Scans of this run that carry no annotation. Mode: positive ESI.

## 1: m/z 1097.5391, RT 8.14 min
(229.151, 0.121) (295.154, 0.072) (344.180, 0.071) (360.190, 0.096) (462.267, 0.180) (502.247, 0.071) (516.298, 0.074) (538.284, 0.347) (560.261, 1.000) (561.266, 0.391) (562.259, 0.127) (1075.544, 0.090) (1076.562, 0.116) (1097.533, 0.631)

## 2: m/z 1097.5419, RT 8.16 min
(462.263, 0.093) (463.273, 0.083) (480.178, 0.083) (480.278, 0.103) (499.281, 0.070) (520.266, 0.075) (538.280, 0.363) (539.303, 0.101) (560.260, 1.000) (561.265, 0.465) (562.270, 0.134) (1076.565, 0.118) (1078.559, 0.070) (1097.538, 0.953)

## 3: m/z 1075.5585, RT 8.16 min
(280.132, 0.032) (337.252, 0.030) (462.273, 0.058) (463.272, 0.035) (480.281, 0.035) (516.307, 0.043) (520.271, 0.070) (538.282, 0.159) (539.278, 0.124) (558.251, 0.030) (560.261, 1.000) (561.261, 0.203) (562.274, 0.119) (1075.558, 0.072)

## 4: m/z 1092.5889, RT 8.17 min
(261.123, 0.179) (376.187, 0.304) (377.188, 0.130) (454.188, 0.155) (462.258, 0.146) (538.279, 0.130) (560.264, 1.000) (561.262, 0.383) (562.258, 0.094) (577.337, 0.091) (601.267, 0.130) (714.348, 0.091) (1075.566, 0.274) (1076.558, 0.166)

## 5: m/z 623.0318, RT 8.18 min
(125.994, 0.061) (331.954, 0.127) (351.959, 0.076) (353.953, 0.067) (393.970, 0.211) (413.975, 0.150) (415.970, 0.142) (455.988, 0.203) (475.993, 0.255) (477.990, 0.376) (540.005, 1.000) (541.008, 0.129) (558.014, 0.312) (623.032, 0.967)

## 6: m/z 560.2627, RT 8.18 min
(117.078, 0.017) (120.089, 0.016) (123.119, 0.025) (134.098, 0.018) (185.088, 0.016) (185.168, 0.016) (195.116, 0.016) (259.114, 0.016) (263.136, 0.026) (299.259, 0.022) (326.161, 0.018) (486.244, 0.018) (558.256, 0.018) (560.265, 1.000)

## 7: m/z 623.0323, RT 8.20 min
(269.939, 0.055) (331.952, 0.099) (351.960, 0.090) (393.970, 0.227) (413.976, 0.179) (415.974, 0.153) (455.988, 0.205) (457.988, 0.056) (475.994, 0.241) (477.989, 0.400) (540.006, 0.991) (541.010, 0.111) (558.016, 0.319) (623.031, 1.000)

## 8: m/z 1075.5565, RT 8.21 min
(413.263, 0.032) (414.266, 0.045) (462.269, 0.084) (480.265, 0.052) (520.265, 0.034) (521.263, 0.048) (538.282, 0.232) (539.280, 0.097) (540.290, 0.073) (560.260, 1.000) (561.265, 0.328) (562.263, 0.097) (1054.579, 0.046) (1075.554, 0.077)

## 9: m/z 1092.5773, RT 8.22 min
(233.130, 0.078) (261.125, 0.080) (376.188, 0.242) (454.192, 0.183) (462.263, 0.090) (480.280, 0.072) (538.283, 0.127) (560.265, 1.000) (561.264, 0.346) (562.267, 0.121) (574.254, 0.071) (715.346, 0.071) (1075.561, 0.191) (1076.553, 0.127)

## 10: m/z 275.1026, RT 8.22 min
(113.075, 0.065) (118.064, 0.110) (130.063, 0.085) (146.061, 0.061) (147.046, 0.157) (156.079, 0.187) (159.095, 0.190) (168.082, 0.180) (184.075, 1.000) (185.079, 0.107) (188.074, 0.082) (202.086, 0.381) (203.092, 0.064) (231.175, 0.061)

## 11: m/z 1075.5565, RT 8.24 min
(215.145, 0.038) (229.155, 0.038) (498.285, 0.031) (502.246, 0.051) (520.270, 0.045) (538.280, 0.246) (539.290, 0.207) (540.288, 0.087) (560.263, 1.000) (561.266, 0.278) (562.262, 0.098) (1055.602, 0.031) (1058.542, 0.041) (1075.566, 0.115)

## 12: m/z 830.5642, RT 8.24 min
(197.132, 0.132) (209.134, 0.155) (245.116, 0.172) (319.241, 0.431) (337.250, 1.000) (338.256, 0.190) (440.287, 0.644) (462.268, 0.555) (520.274, 0.168) (522.327, 0.246) (560.266, 0.807) (561.268, 0.161) (776.534, 0.198) (777.540, 0.173)

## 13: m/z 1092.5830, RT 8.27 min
(261.124, 0.093) (376.184, 0.149) (377.192, 0.078) (454.196, 0.152) (455.199, 0.077) (462.265, 0.168) (538.279, 0.140) (539.285, 0.088) (542.258, 0.083) (560.261, 1.000) (561.269, 0.344) (601.247, 0.076) (1075.559, 0.170) (1076.563, 0.161)

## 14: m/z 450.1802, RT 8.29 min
(130.068, 0.519) (158.059, 0.047) (232.097, 0.076) (245.107, 0.516) (246.116, 0.229) (247.124, 0.060) (257.106, 0.442) (258.108, 0.062) (275.117, 0.335) (302.185, 0.052) (303.110, 0.123) (321.121, 1.000) (322.121, 0.210) (323.130, 0.069)

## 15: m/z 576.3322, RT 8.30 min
(110.073, 0.109) (170.064, 0.111) (183.154, 0.104) (208.066, 0.295) (209.132, 0.118) (222.123, 0.101) (223.155, 0.121) (227.142, 0.169) (244.134, 0.114) (319.240, 0.279) (337.254, 0.552) (462.264, 1.000) (463.267, 0.263) (480.288, 0.130)

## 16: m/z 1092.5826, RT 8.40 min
(261.122, 0.187) (376.189, 0.122) (454.193, 0.136) (462.272, 0.104) (538.280, 0.158) (539.282, 0.063) (560.263, 1.000) (561.268, 0.212) (562.266, 0.099) (601.272, 0.149) (602.251, 0.066) (1075.563, 0.165) (1076.568, 0.124) (1077.584, 0.075)

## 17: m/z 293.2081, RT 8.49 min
(103.057, 0.100) (120.082, 1.000) (123.119, 0.052) (137.075, 0.111) (143.076, 0.113) (158.059, 0.120) (166.088, 0.116) (191.116, 0.056) (193.134, 0.093) (194.140, 0.080) (201.106, 0.109) (221.165, 0.114) (247.116, 0.098) (249.160, 0.190)

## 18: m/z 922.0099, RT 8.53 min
(253.124, 0.040) (327.166, 0.039) (406.228, 0.038) (462.271, 0.078) (463.267, 0.064) (472.303, 0.049) (480.270, 0.052) (485.266, 0.047) (520.270, 0.102) (538.289, 0.085) (539.280, 0.040) (560.257, 0.163) (561.265, 0.046) (922.013, 1.000)

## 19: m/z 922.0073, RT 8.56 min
(132.105, 0.036) (462.268, 0.108) (472.297, 0.076) (520.263, 0.045) (538.282, 0.061) (539.293, 0.085) (560.261, 0.136) (561.258, 0.039) (561.295, 0.038) (562.255, 0.045) (578.253, 0.036) (789.980, 0.040) (919.342, 0.048) (922.016, 1.000)

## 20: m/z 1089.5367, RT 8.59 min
(261.124, 0.119) (376.192, 0.108) (454.194, 0.088) (462.270, 0.087) (498.281, 0.059) (538.277, 0.267) (539.282, 0.061) (560.201, 0.064) (560.262, 1.000) (561.267, 0.300) (562.268, 0.111) (601.273, 0.060) (1075.574, 0.168) (1076.563, 0.116)

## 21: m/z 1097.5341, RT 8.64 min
(395.239, 0.047) (498.295, 0.063) (502.242, 0.070) (520.276, 0.055) (538.277, 0.176) (539.283, 0.074) (560.264, 1.000) (561.263, 0.368) (562.271, 0.234) (581.272, 0.051) (1076.556, 0.128) (1077.572, 0.070) (1078.560, 0.053) (1097.544, 0.623)

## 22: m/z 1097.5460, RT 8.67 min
(462.266, 0.110) (480.275, 0.057) (538.283, 0.257) (539.289, 0.084) (542.245, 0.047) (560.260, 0.858) (561.269, 0.601) (562.261, 0.161) (563.282, 0.093) (576.252, 0.048) (577.344, 0.049) (1076.572, 0.120) (1077.552, 0.084) (1097.542, 1.000)

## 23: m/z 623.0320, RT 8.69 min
(331.953, 0.116) (351.960, 0.082) (393.969, 0.180) (413.975, 0.137) (415.973, 0.119) (455.989, 0.153) (457.982, 0.073) (475.992, 0.237) (477.989, 0.390) (478.991, 0.064) (540.006, 0.976) (541.009, 0.110) (558.017, 0.319) (623.030, 1.000)

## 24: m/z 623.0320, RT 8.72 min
(289.941, 0.061) (331.955, 0.141) (351.959, 0.086) (393.971, 0.228) (413.978, 0.171) (415.974, 0.155) (455.987, 0.201) (457.981, 0.074) (475.994, 0.202) (477.990, 0.375) (540.005, 1.000) (541.010, 0.103) (558.016, 0.293) (623.032, 0.926)

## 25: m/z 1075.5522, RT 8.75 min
(229.162, 0.033) (244.129, 0.025) (396.250, 0.036) (462.259, 0.073) (520.271, 0.030) (538.279, 0.204) (539.286, 0.109) (540.275, 0.050) (541.286, 0.030) (560.260, 1.000) (561.264, 0.251) (562.268, 0.092) (563.274, 0.029) (1075.547, 0.059)

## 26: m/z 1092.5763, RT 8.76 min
(261.122, 0.063) (376.188, 0.080) (462.264, 0.067) (463.274, 0.047) (538.275, 0.101) (560.263, 1.000) (561.263, 0.364) (562.258, 0.073) (601.253, 0.048) (715.348, 0.041) (1057.548, 0.048) (1075.556, 0.169) (1076.562, 0.091) (1077.559, 0.099)

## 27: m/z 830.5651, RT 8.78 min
(209.133, 0.207) (213.164, 0.185) (227.141, 0.215) (319.242, 0.289) (320.243, 0.245) (337.252, 0.978) (440.284, 0.653) (441.289, 0.167) (462.268, 0.437) (538.278, 0.207) (560.267, 1.000) (561.269, 0.436) (776.533, 0.400) (777.534, 0.307)

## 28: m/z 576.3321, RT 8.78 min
(126.022, 0.094) (174.127, 0.083) (185.129, 0.107) (208.062, 0.110) (211.137, 0.106) (213.165, 0.083) (223.154, 0.091) (227.143, 0.144) (227.177, 0.081) (337.247, 0.318) (462.269, 1.000) (463.266, 0.249) (464.266, 0.102) (574.498, 0.107)

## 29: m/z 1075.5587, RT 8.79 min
(462.276, 0.077) (501.191, 0.048) (520.268, 0.053) (538.231, 0.042) (538.280, 0.269) (539.283, 0.187) (540.285, 0.053) (560.261, 1.000) (561.264, 0.290) (562.254, 0.086) (1053.563, 0.076) (1054.591, 0.082) (1057.555, 0.071) (1075.562, 0.284)

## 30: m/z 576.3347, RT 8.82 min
(170.061, 0.101) (208.063, 0.234) (209.127, 0.079) (223.163, 0.119) (227.161, 0.091) (229.160, 0.085) (251.148, 0.107) (320.238, 0.080) (326.202, 0.087) (337.251, 0.520) (338.255, 0.114) (352.165, 0.096) (462.266, 1.000) (463.268, 0.224)

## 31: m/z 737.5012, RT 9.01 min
(116.073, 0.052) (173.098, 0.028) (184.070, 0.035) (229.155, 0.040) (248.146, 0.035) (340.147, 0.060) (384.203, 0.035) (438.194, 0.035) (538.287, 0.029) (560.264, 0.112) (561.266, 0.033) (562.257, 0.050) (735.354, 0.031) (737.499, 1.000)

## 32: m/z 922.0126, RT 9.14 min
(133.104, 0.037) (156.082, 0.044) (388.222, 0.060) (462.267, 0.087) (502.259, 0.046) (513.028, 0.039) (520.275, 0.041) (538.281, 0.149) (539.297, 0.041) (560.262, 0.375) (561.270, 0.097) (562.253, 0.045) (587.548, 0.067) (922.011, 1.000)

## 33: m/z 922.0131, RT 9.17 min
(337.250, 0.072) (406.155, 0.049) (413.265, 0.029) (520.267, 0.046) (538.277, 0.109) (539.294, 0.061) (540.273, 0.045) (560.264, 0.317) (561.273, 0.089) (562.276, 0.049) (625.338, 0.033) (694.242, 0.032) (903.365, 0.029) (922.011, 1.000)

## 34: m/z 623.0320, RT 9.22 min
(287.947, 0.067) (331.955, 0.110) (351.960, 0.099) (393.971, 0.185) (413.977, 0.149) (415.972, 0.100) (455.986, 0.173) (457.985, 0.055) (475.994, 0.181) (477.988, 0.338) (540.006, 0.915) (541.006, 0.113) (558.017, 0.264) (623.034, 1.000)

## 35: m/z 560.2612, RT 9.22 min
(147.076, 0.010) (183.111, 0.010) (185.078, 0.014) (185.171, 0.010) (194.099, 0.010) (244.213, 0.010) (259.057, 0.014) (263.134, 0.011) (277.142, 0.011) (299.032, 0.010) (321.233, 0.013) (360.199, 0.017) (455.273, 0.011) (560.263, 1.000)

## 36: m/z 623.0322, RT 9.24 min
(289.942, 0.062) (331.952, 0.111) (351.960, 0.079) (393.970, 0.204) (413.976, 0.111) (415.970, 0.127) (455.987, 0.173) (457.982, 0.053) (475.994, 0.195) (477.988, 0.363) (540.005, 1.000) (541.008, 0.099) (558.015, 0.304) (623.031, 0.848)

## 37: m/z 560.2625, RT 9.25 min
(127.041, 0.011) (147.079, 0.013) (154.095, 0.011) (184.095, 0.010) (195.122, 0.009) (199.104, 0.012) (209.136, 0.009) (245.123, 0.015) (263.143, 0.013) (315.198, 0.013) (338.267, 0.010) (369.115, 0.010) (385.292, 0.010) (560.262, 1.000)

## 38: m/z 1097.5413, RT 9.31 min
(462.262, 0.154) (480.297, 0.068) (520.269, 0.055) (538.284, 0.103) (560.260, 0.955) (561.270, 0.220) (562.258, 0.234) (563.230, 0.071) (594.327, 0.060) (1076.519, 0.058) (1076.574, 0.116) (1077.561, 0.087) (1078.558, 0.066) (1097.543, 1.000)

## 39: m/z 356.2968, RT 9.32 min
(101.048, 0.314) (119.054, 1.000) (123.121, 0.253) (129.072, 0.250) (129.107, 0.317) (147.084, 0.358) (150.070, 0.231) (151.082, 0.531) (159.090, 0.225) (227.099, 0.220) (240.046, 0.225) (244.129, 0.400) (297.260, 0.220) (315.277, 0.311)

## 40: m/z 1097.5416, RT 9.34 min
(157.081, 0.043) (462.259, 0.099) (538.282, 0.076) (540.288, 0.047) (560.260, 1.000) (561.268, 0.286) (562.254, 0.188) (580.263, 0.043) (582.225, 0.085) (638.334, 0.045) (1076.552, 0.050) (1077.574, 0.120) (1079.550, 0.058) (1097.537, 0.809)

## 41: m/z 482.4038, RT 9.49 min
(133.088, 1.000) (151.102, 0.080) (177.113, 0.279) (178.118, 0.038) (195.125, 0.122) (227.146, 0.044) (239.148, 0.188) (240.148, 0.064) (283.173, 0.686) (284.175, 0.088) (293.210, 0.039) (338.254, 0.040) (434.200, 0.077) (435.213, 0.037)

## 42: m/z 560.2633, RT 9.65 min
(212.036, 0.011) (215.988, 0.010) (217.139, 0.014) (227.040, 0.011) (229.154, 0.009) (230.160, 0.011) (287.002, 0.010) (298.960, 0.010) (326.189, 0.010) (343.159, 0.016) (499.257, 0.014) (517.262, 0.010) (542.257, 0.012) (560.261, 1.000)

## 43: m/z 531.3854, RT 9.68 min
(126.025, 0.042) (135.083, 0.026) (208.063, 0.089) (209.130, 0.043) (213.163, 0.024) (227.139, 0.045) (227.181, 0.048) (259.110, 0.034) (319.240, 0.044) (337.253, 0.245) (462.266, 0.361) (463.270, 0.090) (480.276, 0.037) (531.387, 1.000)

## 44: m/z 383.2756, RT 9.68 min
(126.096, 0.097) (208.096, 0.103) (234.110, 0.146) (235.115, 0.081) (263.102, 0.193) (263.133, 0.081) (279.169, 0.130) (291.171, 0.366) (319.167, 0.122) (335.177, 0.069) (336.227, 0.236) (337.233, 0.077) (381.284, 0.269) (383.275, 1.000)

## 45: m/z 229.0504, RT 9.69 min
(114.097, 0.044) (115.054, 0.096) (123.093, 0.053) (140.107, 0.051) (144.083, 0.054) (145.077, 0.068) (148.088, 0.253) (154.163, 0.047) (155.055, 0.044) (183.094, 1.000) (184.093, 0.108) (184.119, 0.044) (200.087, 0.057) (209.114, 0.051)

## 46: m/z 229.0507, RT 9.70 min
(107.062, 0.110) (124.089, 0.114) (125.066, 0.055) (131.056, 0.061) (144.065, 0.073) (148.058, 0.070) (148.089, 0.291) (155.066, 0.055) (169.075, 0.054) (183.092, 1.000) (184.066, 0.057) (184.094, 0.184) (185.093, 0.055) (189.129, 0.061)

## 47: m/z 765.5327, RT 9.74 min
(101.072, 0.024) (240.102, 0.022) (245.107, 0.047) (248.118, 0.018) (250.049, 0.019) (377.104, 0.017) (455.258, 0.019) (462.264, 0.041) (475.824, 0.020) (521.276, 0.031) (560.264, 0.554) (561.266, 0.104) (562.258, 0.046) (765.533, 1.000)

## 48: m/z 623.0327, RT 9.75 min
(289.943, 0.078) (331.952, 0.121) (351.960, 0.062) (393.970, 0.243) (413.977, 0.137) (415.973, 0.165) (455.986, 0.180) (457.980, 0.080) (475.992, 0.233) (477.990, 0.353) (540.006, 0.965) (541.011, 0.116) (558.016, 0.347) (623.032, 1.000)

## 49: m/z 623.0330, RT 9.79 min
(289.942, 0.065) (331.953, 0.105) (351.960, 0.084) (353.957, 0.067) (393.971, 0.213) (413.975, 0.149) (415.972, 0.141) (455.987, 0.170) (475.993, 0.203) (477.991, 0.372) (540.005, 1.000) (541.007, 0.103) (558.018, 0.351) (623.031, 0.905)

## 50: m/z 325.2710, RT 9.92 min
(132.013, 0.065) (132.088, 0.052) (137.133, 0.081) (144.097, 0.051) (167.996, 0.053) (192.102, 0.060) (212.043, 0.048) (212.097, 0.085) (247.246, 0.061) (278.154, 0.070) (280.153, 0.089) (282.171, 0.090) (323.130, 0.105) (325.271, 1.000)

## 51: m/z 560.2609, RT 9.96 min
(132.097, 0.013) (152.078, 0.012) (181.080, 0.015) (229.159, 0.026) (231.135, 0.018) (254.196, 0.025) (271.200, 0.012) (282.273, 0.012) (358.152, 0.014) (417.333, 0.012) (462.255, 0.013) (512.395, 0.012) (517.264, 0.013) (560.262, 1.000)

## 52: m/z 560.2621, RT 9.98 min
(139.136, 0.015) (142.088, 0.018) (148.062, 0.016) (206.981, 0.016) (213.093, 0.016) (230.153, 0.017) (239.171, 0.015) (253.187, 0.015) (278.171, 0.016) (518.264, 0.016) (552.275, 0.015) (557.490, 0.018) (558.432, 0.015) (560.263, 1.000)

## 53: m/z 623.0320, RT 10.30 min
(331.954, 0.131) (351.959, 0.113) (393.967, 0.255) (413.976, 0.200) (415.971, 0.137) (455.988, 0.237) (457.982, 0.061) (475.993, 0.188) (477.989, 0.374) (478.988, 0.074) (540.005, 0.960) (541.009, 0.107) (558.015, 0.279) (623.031, 1.000)

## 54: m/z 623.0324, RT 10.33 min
(331.952, 0.114) (351.962, 0.071) (393.970, 0.239) (413.976, 0.152) (415.971, 0.179) (455.985, 0.231) (457.982, 0.061) (475.991, 0.272) (477.988, 0.436) (478.982, 0.075) (540.005, 0.978) (541.008, 0.112) (558.014, 0.371) (623.031, 1.000)

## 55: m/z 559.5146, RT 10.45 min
(136.078, 0.025) (154.016, 0.028) (263.138, 0.028) (309.114, 0.025) (315.101, 0.031) (376.045, 0.025) (385.178, 0.026) (395.151, 0.029) (511.387, 0.025) (517.285, 0.048) (559.514, 1.000)

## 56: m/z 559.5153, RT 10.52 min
(162.051, 0.019) (172.082, 0.022) (184.074, 0.020) (226.064, 0.019) (261.089, 0.016) (296.145, 0.016) (344.123, 0.021) (364.218, 0.025) (393.174, 0.017) (399.082, 0.018) (414.153, 0.016) (517.276, 0.017) (557.278, 0.020) (559.518, 1.000)

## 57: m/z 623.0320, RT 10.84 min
(289.939, 0.083) (331.953, 0.124) (351.960, 0.120) (393.969, 0.360) (413.977, 0.149) (415.972, 0.191) (455.990, 0.216) (457.984, 0.094) (475.993, 0.207) (477.987, 0.339) (540.005, 1.000) (541.008, 0.125) (558.018, 0.305) (623.031, 0.968)

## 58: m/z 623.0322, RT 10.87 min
(289.940, 0.115) (331.955, 0.146) (351.960, 0.091) (353.955, 0.092) (393.970, 0.281) (413.977, 0.164) (415.970, 0.137) (455.989, 0.189) (475.997, 0.237) (477.991, 0.447) (540.007, 1.000) (541.010, 0.110) (558.014, 0.448) (623.033, 0.891)

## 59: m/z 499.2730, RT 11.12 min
(176.078, 0.052) (184.072, 0.061) (206.044, 0.048) (213.019, 0.047) (233.152, 0.070) (234.160, 0.047) (273.104, 0.054) (282.100, 0.047) (293.057, 0.054) (319.078, 0.048) (410.246, 0.050) (411.109, 0.049) (421.830, 0.048) (499.274, 1.000)

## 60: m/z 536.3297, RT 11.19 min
(253.040, 0.131) (271.057, 0.038) (281.291, 0.187) (282.277, 1.000) (283.282, 0.148) (299.304, 0.245) (309.108, 0.162) (310.110, 0.037) (363.175, 0.042) (365.166, 0.072) (366.172, 0.059) (367.177, 0.034) (477.287, 0.036) (499.280, 0.070)

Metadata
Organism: Cutibacterium acnes
Acquired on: maXis
Study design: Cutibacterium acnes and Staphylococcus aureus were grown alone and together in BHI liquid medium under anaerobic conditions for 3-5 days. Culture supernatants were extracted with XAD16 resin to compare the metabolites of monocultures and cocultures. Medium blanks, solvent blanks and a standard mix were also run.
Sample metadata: treatment: monoculture; material: culture supernatant XAD16 extract; setting: anaerobic culture; strain: KPA171202; medium: BHI liquid medium; method: C18 reversed phase, ESI positive, maXis Q-TOF
Title: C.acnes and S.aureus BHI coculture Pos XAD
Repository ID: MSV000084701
